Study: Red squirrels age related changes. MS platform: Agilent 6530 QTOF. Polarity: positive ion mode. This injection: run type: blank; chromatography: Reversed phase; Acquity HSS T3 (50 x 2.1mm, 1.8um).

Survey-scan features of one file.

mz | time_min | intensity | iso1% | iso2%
340.153 | 16.86 | 3.1e3 | - | -
366.264 | 16.88 | 3.7e3 | 28 | -
342.264 | 16.94 | 2.1e4 | 21 | 4
96.962 | 17.01 | 3.5e3 | - | -
342.265 | 17.08 | 1.4e4 | - | -
143.960 | 17.10 | 6.9e3 | - | -
348.991 | 17.10 | 3.5e3 | 16 | 103
257.172 | 17.16 | 3.5e3 | 21 | -
257.174 | 17.17 | 3.9e3 | 19 | -
274.275 | 17.19 | 1.1e4 | 22 | -
259.095 | 17.22 | 3.5e3 | - | -
143.960 | 17.23 | 7.1e3 | - | -
265.143 | 17.26 | 5.5e3 | 21 | -
276.200 | 17.26 | 6.3e3 | - | -
491.190 | 17.26 | 3.0e3 | - | -
443.232 | 17.28 | 3.7e3 | 38 | -
207.136 | 17.28 | 3.6e3 | - | -
415.155 | 17.31 | 5.5e3 | - | -
193.123 | 17.31 | 3.1e3 | - | -
349.202 | 17.35 | 3.2e3 | - | -
371.186 | 17.35 | 3.1e3 | - | -
585.272 | 17.36 | 6.3e3 | 33 | 11
181.103 | 17.36 | 3.4e3 | 18 | -
277.145 | 17.36 | 3.2e3 | - | -
335.188 | 17.38 | 4.4e3 | - | -
235.134 | 17.40 | 3.8e3 | - | -
283.242 | 17.46 | 4.5e3 | - | -
342.264 | 17.46 | 3.9e3 | - | -
301.251 | 17.46 | 3.2e3 | - | -
311.188 | 17.47 | 1.8e4 | 22 | 6
300.200 | 17.47 | 1.7e4 | 23 | 9
289.216 | 17.47 | 4.2e3 | 22 | -
333.169 | 17.48 | 2.2e4 | 22 | -
230.249 | 17.49 | 7.0e3 | 17 | -
158.055 | 17.54 | 1.4e4 | 19 | -
234.590 | 17.54 | 6.0e3 | - | -
279.056 | 17.54 | 5.5e3 | 21 | -
193.123 | 17.54 | 3.6e3 | - | -
168.983 | 17.54 | 3.3e3 | - | -
149.060 | 17.55 | 1.1e4 | 14 | -
217.085 | 17.55 | 4.9e3 | 20 | -
317.174 | 17.59 | 3.8e3 | 22 | -
277.179 | 17.59 | 3.4e3 | - | -
290.270 | 17.61 | 1.6e4 | 18 | 3
274.274 | 17.62 | 3.6e3 | 16 | -
386.291 | 17.62 | 3.3e3 | - | -
143.991 | 17.64 | 3.2e3 | - | -
357.241 | 17.65 | 3.3e3 | 30 | -
182.985 | 17.66 | 1.0e4 | - | -
334.297 | 17.66 | 4.0e3 | 23 | -
409.163 | 17.67 | 3.4e3 | 27 | -
235.136 | 17.69 | 3.1e3 | - | -
353.232 | 17.71 | 3.9e3 | - | -
172.170 | 17.72 | 1.0e4 | 15 | -
194.145 | 17.72 | 3.4e3 | - | -
307.189 | 17.73 | 5.6e3 | 23 | -
249.175 | 17.73 | 4.0e3 | - | -
295.162 | 17.75 | 3.5e3 | - | -
83.086 | 17.76 | 6.8e3 | 9 | -
281.144 | 17.76 | 3.5e3 | 24 | -
319.089 | 17.76 | 3.2e3 | - | -
263.129 | 17.76 | 2.2e4 | 16 | -
339.179 | 17.76 | 7.4e3 | - | -
235.136 | 17.76 | 4.5e3 | 22 | -
436.235 | 17.77 | 1.8e4 | 27 | 5
458.218 | 17.77 | 1.8e4 | 31 | 6
143.994 | 17.78 | 3.1e3 | - | -
277.109 | 17.80 | 8.8e3 | - | -
237.119 | 17.81 | 4.0e3 | - | -
344.280 | 17.82 | 8.7e3 | 23 | -
317.177 | 17.83 | 4.7e3 | 20 | -
295.192 | 17.84 | 8.1e3 | - | -
249.153 | 17.85 | 3.6e3 | - | -
289.143 | 17.86 | 9.0e3 | 16 | -
430.317 | 17.86 | 4.4e3 | 31 | -
353.231 | 17.86 | 6.7e3 | 23 | 12
230.249 | 17.88 | 6.8e3 | 16 | -
139.966 | 17.91 | 3.3e3 | - | -
279.158 | 17.92 | 5.4e3 | 18 | -
488.274 | 17.92 | 4.0e3 | 41 | -
414.301 | 17.93 | 1.8e4 | 28 | 6
472.305 | 17.93 | 1.2e4 | 28 | -
940.914 | 17.96 | 6.6e3 | - | -
822.930 | 17.96 | 4.0e3 | - | -
285.137 | 17.96 | 5.2e3 | - | -
571.281 | 17.96 | 5.1e3 | 35 | 13
732.041 | 17.96 | 3.6e3 | - | -
940.631 | 17.97 | 6.8e3 | - | -
941.055 | 17.97 | 5.5e3 | - | -
823.300 | 17.98 | 8.4e3 | - | -
823.422 | 17.98 | 6.3e3 | - | -
731.823 | 17.98 | 4.2e3 | 80 | -
940.493 | 17.99 | 5.2e3 | - | -
823.175 | 18.00 | 8.4e3 | - | -
221.152 | 18.00 | 3.6e3 | - | -
940.773 | 18.01 | 7.2e3 | - | -
823.054 | 18.01 | 6.9e3 | 78 | -
823.670 | 18.01 | 3.8e3 | - | -
731.931 | 18.03 | 3.4e3 | - | -
519.328 | 18.04 | 6.7e3 | 35 | 8
409.259 | 18.04 | 5.0e3 | 32 | 12
479.338 | 18.04 | 4.7e3 | 30 | -
237.150 | 18.05 | 5.7e3 | 18 | -
277.143 | 18.06 | 6.7e3 | - | -
143.994 | 18.07 | 3.1e3 | - | -
280.189 | 18.10 | 3.7e3 | - | -
315.137 | 18.11 | 3.1e3 | - | -
128.988 | 18.14 | 6.2e3 | - | -
267.160 | 18.14 | 4.5e3 | - | -
392.280 | 18.16 | 3.3e3 | 31 | -
489.248 | 18.26 | 5.3e3 | 26 | -
409.236 | 18.26 | 6.6e3 | 26 | -
186.985 | 18.26 | 3.2e3 | - | -
387.254 | 18.27 | 9.4e3 | 30 | -
110.009 | 18.28 | 4.6e3 | - | -
237.150 | 18.30 | 3.9e3 | - | -
279.157 | 18.31 | 7.1e3 | 23 | -
279.159 | 18.32 | 6.6e3 | 25 | -
149.060 | 18.32 | 6.2e3 | 13 | -
239.163 | 18.33 | 2.1e4 | 14 | -
111.117 | 18.33 | 4.5e3 | - | -
113.964 | 18.33 | 3.8e3 | - | -
199.169 | 18.35 | 4.4e3 | - | -
288.160 | 18.36 | 1.3e4 | 21 | -
287.153 | 18.36 | 9.9e3 | - | -
225.147 | 18.36 | 9.7e3 | 13 | -
172.112 | 18.36 | 8.3e3 | 17 | -
266.154 | 18.36 | 3.7e3 | - | -
310.142 | 18.36 | 7.8e3 | - | -
368.281 | 18.36 | 3.1e3 | - | -
497.348 | 18.37 | 3.7e3 | 34 | -
207.137 | 18.37 | 3.2e3 | - | -
519.329 | 18.38 | 3.5e3 | 36 | -
382.296 | 18.40 | 3.1e3 | 29 | -
563.248 | 18.41 | 8.4e3 | 38 | 12
347.222 | 18.41 | 1.1e4 | 24 | 10
143.961 | 18.42 | 8.1e3 | - | -
655.238 | 18.51 | 3.1e3 | 37 | 22
583.256 | 18.51 | 6.2e3 | 44 | 14
273.112 | 18.52 | 5.1e3 | - | -
195.138 | 18.54 | 1.6e4 | 15 | -
177.127 | 18.54 | 3.2e3 | - | -
601.266 | 18.55 | 6.3e3 | 47 | 12
295.113 | 18.55 | 4.5e3 | - | -
254.084 | 18.56 | 6.2e3 | - | -
211.139 | 18.56 | 5.2e3 | - | -
299.139 | 18.56 | 4.1e3 | - | -
285.105 | 18.56 | 7.8e3 | - | -
238.112 | 18.56 | 6.7e3 | - | -
437.196 | 18.59 | 1.4e4 | 30 | 7
415.213 | 18.59 | 7.5e3 | 28 | -
285.186 | 18.59 | 3.9e3 | 21 | -
432.240 | 18.60 | 3.5e3 | 34 | -
429.261 | 18.63 | 3.2e3 | 29 | -
284.128 | 18.64 | 6.7e3 | - | -
306.110 | 18.64 | 3.1e3 | 25 | -
456.333 | 18.68 | 1.3e4 | 31 | -
272.222 | 18.69 | 4.9e3 | - | -
407.245 | 18.70 | 4.4e3 | - | -
294.204 | 18.71 | 6.5e3 | - | -
167.013 | 18.71 | 6.7e3 | - | -
589.298 | 18.72 | 3.1e3 | - | -
140.990 | 18.72 | 3.0e3 | - | -
582.247 | 18.74 | 4.4e3 | - | -
605.239 | 18.75 | 7.2e3 | 50 | 14
641.213 | 18.75 | 4.5e3 | 45 | 49
478.197 | 18.75 | 3.5e3 | 34 | -
645.289 | 18.76 | 6.6e3 | 39 | -
613.269 | 18.76 | 3.9e3 | 51 | 19
195.134 | 18.82 | 5.6e3 | 14 | -
281.174 | 18.82 | 1.1e4 | 18 | -
521.274 | 18.82 | 4.8e3 | 32 | -
388.308 | 18.82 | 3.8e3 | - | -
523.289 | 18.83 | 7.8e3 | - | -
296.221 | 18.83 | 5.3e3 | - | -
289.249 | 18.83 | 3.3e3 | - | -
289.178 | 18.83 | 3.3e3 | - | -
228.198 | 18.83 | 3.1e3 | - | -
357.278 | 18.83 | 3.1e3 | - | -
241.180 | 18.84 | 3.9e3 | - | -
304.300 | 18.84 | 3.8e3 | - | -
375.216 | 18.86 | 5.3e3 | 24 | -
448.307 | 18.87 | 1.9e4 | 29 | -
470.289 | 18.87 | 9.5e3 | 33 | -
269.140 | 18.88 | 1.6e4 | 17 | -
152.566 | 18.88 | 1.2e4 | 25 | -
529.206 | 18.88 | 8.1e3 | 30 | 9
559.252 | 18.88 | 6.3e3 | 35 | -
461.219 | 18.88 | 5.6e3 | 32 | -
313.105 | 18.88 | 4.9e3 | 21 | -
575.219 | 18.88 | 4.3e3 | 31 | -
367.245 | 18.88 | 4.3e3 | 32 | -
174.560 | 18.89 | 1.6e4 | 22 | -
288.114 | 18.89 | 8.3e3 | 37 | -
354.080 | 18.89 | 6.9e3 | 25 | -
307.091 | 18.89 | 6.0e3 | 13 | -
195.081 | 18.89 | 5.9e3 | - | -
348.113 | 18.89 | 4.8e3 | 25 | -
581.240 | 18.89 | 3.3e3 | - | -
364.086 | 18.90 | 8.9e3 | 24 | -
353.093 | 18.90 | 5.5e3 | - | -
155.143 | 18.92 | 1.0e4 | - | -
215.164 | 18.92 | 9.4e3 | 12 | -
370.296 | 18.94 | 6.7e3 | 30 | -
373.165 | 18.95 | 4.5e3 | 23 | -
355.246 | 18.98 | 3.2e3 | - | -
353.231 | 19.00 | 1.2e4 | 23 | -
256.228 | 19.00 | 3.2e3 | 28 | -
310.235 | 19.01 | 4.1e3 | - | -
272.259 | 19.01 | 3.2e3 | - | -
244.228 | 19.02 | 3.5e3 | - | -
191.180 | 19.02 | 1.4e4 | 16 | -
796.935 | 19.02 | 8.4e3 | 11 | -
796.685 | 19.02 | 8.3e3 | 70 | -
223.205 | 19.02 | 6.7e3 | - | -
135.117 | 19.02 | 6.2e3 | - | -
153.127 | 19.02 | 5.2e3 | 15 | -
209.190 | 19.03 | 9.6e3 | 18 | -
796.437 | 19.03 | 4.2e3 | - | -
797.433 | 19.03 | 3.5e3 | - | -
450.321 | 19.04 | 3.7e3 | - | -
432.309 | 19.04 | 3.3e3 | - | -
648.335 | 19.05 | 3.3e3 | 48 | -
286.112 | 19.07 | 1.2e4 | - | -
327.143 | 19.07 | 4.5e3 | - | -
57.070 | 19.07 | 4.1e3 | - | -
230.049 | 19.07 | 3.8e3 | 16 | -
324.105 | 19.07 | 3.0e3 | - | -
143.560 | 19.07 | 1.9e4 | - | -
229.120 | 19.07 | 1.1e4 | 17 | -
333.104 | 19.07 | 9.9e3 | 29 | -
451.217 | 19.07 | 9.6e3 | 31 | -
226.112 | 19.07 | 9.4e3 | 32 | -
343.112 | 19.07 | 9.3e3 | 25 | 69
291.097 | 19.07 | 8.4e3 | - | -
302.084 | 19.07 | 8.0e3 | - | -
251.107 | 19.07 | 7.1e3 | - | -
327.140 | 19.07 | 4.5e3 | - | -
161.133 | 19.07 | 4.4e3 | - | -
318.139 | 19.07 | 4.3e3 | - | -
144.061 | 19.07 | 4.1e3 | - | -
479.337 | 19.08 | 1.0e4 | 30 | -
335.220 | 19.08 | 4.9e3 | - | -
309.129 | 19.08 | 4.6e3 | 22 | -
461.326 | 19.08 | 3.3e3 | 34 | -
224.163 | 19.08 | 3.1e3 | - | -
519.329 | 19.09 | 1.4e4 | 32 | 8
357.205 | 19.09 | 3.4e3 | - | -
355.701 | 19.11 | 3.2e3 | 50 | -
265.178 | 19.12 | 4.4e3 | 20 | -
430.296 | 19.12 | 9.0e3 | 34 | -
252.636 | 19.12 | 8.2e3 | - | -
317.178 | 19.12 | 3.0e3 | - | -
328.231 | 19.13 | 6.8e3 | 28 | -
504.268 | 19.13 | 3.8e3 | - | -
253.142 | 19.13 | 3.3e3 | - | -
504.264 | 19.14 | 3.3e3 | - | -
534.318 | 19.16 | 4.0e3 | - | -
389.230 | 19.16 | 3.7e3 | 20 | -
512.335 | 19.17 | 6.5e3 | 30 | -
394.295 | 19.18 | 6.3e3 | 26 | -
142.969 | 19.18 | 3.4e3 | - | -
377.231 | 19.20 | 3.2e3 | 30 | -
343.296 | 19.22 | 1.3e4 | 22 | -
365.277 | 19.22 | 5.6e3 | 26 | -
257.227 | 19.23 | 6.8e3 | - | -
535.289 | 19.24 | 7.7e3 | 34 | 9
357.276 | 19.26 | 3.3e3 | - | -
432.311 | 19.27 | 4.3e3 | 39 | -
414.301 | 19.27 | 3.5e3 | 36 | -
249.183 | 19.28 | 2.0e4 | 18 | -
191.179 | 19.28 | 1.1e4 | 14 | -
209.190 | 19.28 | 6.8e3 | 17 | -
135.117 | 19.28 | 4.3e3 | - | -
223.205 | 19.29 | 5.1e3 | - | -
153.127 | 19.29 | 4.0e3 | - | -
233.190 | 19.35 | 5.0e3 | - | -
281.173 | 19.37 | 8.9e3 | 16 | -
299.162 | 19.37 | 6.1e3 | 26 | -
304.231 | 19.38 | 7.2e3 | - | -
466.317 | 19.38 | 3.8e3 | 33 | -
431.244 | 19.39 | 4.2e3 | - | -
158.998 | 19.44 | 1.1e4 | - | -
389.231 | 19.44 | 3.6e3 | 30 | -
273.183 | 19.47 | 3.1e3 | - | -
357.279 | 19.49 | 2.2e4 | 30 | 7
375.289 | 19.49 | 5.4e3 | 24 | -
312.160 | 19.50 | 1.3e4 | 21 | -
334.145 | 19.50 | 4.4e3 | 30 | -
331.190 | 19.52 | 1.2e4 | 26 | -
309.207 | 19.52 | 8.7e3 | 23 | -
235.167 | 19.53 | 3.4e3 | - | -
626.354 | 19.54 | 1.4e4 | 37 | 11
648.335 | 19.55 | 5.0e3 | 39 | -
99.970 | 19.55 | 3.4e3 | - | -
534.317 | 19.57 | 9.5e3 | 33 | 15
370.296 | 19.57 | 3.1e3 | - | -
275.646 | 19.58 | 5.7e3 | 34 | -
458.349 | 19.61 | 1.5e4 | 29 | -
239.165 | 19.61 | 3.1e3 | - | -
361.235 | 19.62 | 3.1e3 | 24 | -
637.356 | 19.63 | 4.7e3 | 45 | 16
298.275 | 19.66 | 8.2e3 | 26 | -
536.335 | 19.67 | 3.6e3 | 39 | -
312.160 | 19.67 | 1.7e4 | 23 | -
334.144 | 19.67 | 5.1e3 | 25 | -
295.159 | 19.69 | 5.7e3 | - | -
983.680 | 19.69 | 5.5e3 | 60 | 23
565.307 | 19.70 | 6.7e3 | 33 | -
359.221 | 19.71 | 7.6e3 | 20 | -
335.221 | 19.74 | 1.5e4 | 22 | -
357.278 | 19.75 | 1.1e4 | 25 | -
396.311 | 19.77 | 1.0e4 | 30 | -
291.197 | 19.77 | 1.4e4 | 22 | -
479.338 | 19.79 | 5.2e3 | 39 | -
267.195 | 19.79 | 4.5e3 | 20 | -
337.231 | 19.85 | 3.3e3 | - | -
143.961 | 19.86 | 9.4e3 | - | -
221.152 | 19.86 | 3.3e3 | - | -
263.164 | 19.87 | 5.5e3 | - | -
615.246 | 19.90 | 1.1e4 | - | -
599.251 | 19.90 | 7.1e3 | - | -
373.201 | 19.90 | 4.8e3 | 23 | -
637.227 | 19.91 | 5.2e3 | 48 | 27
440.279 | 19.93 | 4.7e3 | 31 | -
324.158 | 19.96 | 3.6e3 | - | -
367.212 | 19.97 | 1.1e4 | 20 | -
302.179 | 19.97 | 3.3e3 | - | -
389.266 | 19.97 | 3.8e3 | 41 | -
383.223 | 19.97 | 3.3e3 | 37 | -
296.223 | 19.98 | 4.3e3 | - | -
518.325 | 19.99 | 5.8e3 | - | -
359.220 | 20.00 | 1.0e4 | 26 | -
219.174 | 20.01 | 2.0e4 | 16 | -
337.234 | 20.01 | 5.3e3 | - | -
312.157 | 20.02 | 4.4e3 | - | -
519.314 | 20.02 | 5.5e3 | 34 | -
312.161 | 20.02 | 4.6e3 | - | -
268.099 | 20.02 | 4.3e3 | - | -
565.305 | 20.03 | 2.2e4 | 36 | 11
961.697 | 20.03 | 1.6e4 | 60 | 24
606.332 | 20.03 | 1.0e4 | 40 | 15
299.119 | 20.03 | 7.0e3 | 24 | -
309.127 | 20.03 | 4.1e3 | 24 | 75
612.291 | 20.03 | 3.2e3 | - | -
597.335 | 20.03 | 3.2e3 | - | -
445.332 | 20.04 | 8.8e3 | 33 | 9
463.341 | 20.04 | 7.8e3 | 45 | -
252.128 | 20.04 | 7.1e3 | - | -
691.444 | 20.04 | 6.8e3 | 41 | 14
319.197 | 20.04 | 3.8e3 | - | -
526.410 | 20.04 | 3.6e3 | 39 | -
351.228 | 20.04 | 3.5e3 | - | -
743.503 | 20.04 | 3.1e3 | 94 | -
622.304 | 20.05 | 5.9e3 | 43 | -
581.282 | 20.06 | 3.1e3 | - | -
281.176 | 20.07 | 3.8e3 | - | -
600.261 | 20.08 | 4.3e3 | 52 | 18
331.247 | 20.09 | 3.4e3 | - | -
330.248 | 20.10 | 1.4e4 | - | -
126.981 | 20.12 | 6.4e3 | - | -
359.221 | 20.14 | 7.7e3 | 23 | -
333.206 | 20.14 | 4.0e3 | - | -
464.284 | 20.15 | 5.9e3 | - | -
332.330 | 20.15 | 4.0e3 | - | -
792.428 | 20.17 | 3.6e3 | 82 | -
792.681 | 20.18 | 3.8e3 | - | -
801.916 | 20.18 | 3.1e3 | 74 | -
792.433 | 20.19 | 3.8e3 | 79 | -
145.955 | 20.20 | 3.5e3 | - | -
365.137 | 20.21 | 4.4e3 | 26 | -
142.968 | 20.21 | 3.9e3 | - | -
399.180 | 20.22 | 8.7e3 | 25 | -
221.154 | 20.22 | 4.2e3 | 20 | -
249.185 | 20.22 | 1.1e4 | 18 | -
140.994 | 20.22 | 3.5e3 | - | -
317.171 | 20.22 | 3.0e3 | - | -
281.176 | 20.22 | 3.0e3 | - | -
579.294 | 20.23 | 6.3e3 | - | -
333.203 | 20.23 | 3.7e3 | - | -
71.086 | 20.24 | 3.6e3 | - | -
335.220 | 20.25 | 1.4e4 | 22 | -
806.692 | 20.26 | 4.0e3 | 73 | -
186.983 | 20.26 | 3.4e3 | - | -
806.943 | 20.26 | 3.4e3 | - | -
560.336 | 20.30 | 4.6e3 | 35 | -
310.235 | 20.30 | 4.5e3 | - | -
288.254 | 20.31 | 3.1e3 | - | -
225.151 | 20.32 | 4.2e3 | 19 | -
599.251 | 20.33 | 3.3e3 | - | -
371.220 | 20.33 | 3.3e3 | - | -
526.267 | 20.34 | 1.2e4 | 31 | -
357.279 | 20.34 | 7.1e3 | 25 | -
415.283 | 20.34 | 7.0e3 | - | -
600.257 | 20.34 | 5.1e3 | 38 | -
274.098 | 20.34 | 5.0e3 | 33 | -
294.611 | 20.34 | 4.1e3 | - | -
563.161 | 20.34 | 3.8e3 | 38 | 47
553.204 | 20.34 | 3.3e3 | 39 | -
528.227 | 20.34 | 3.1e3 | - | -
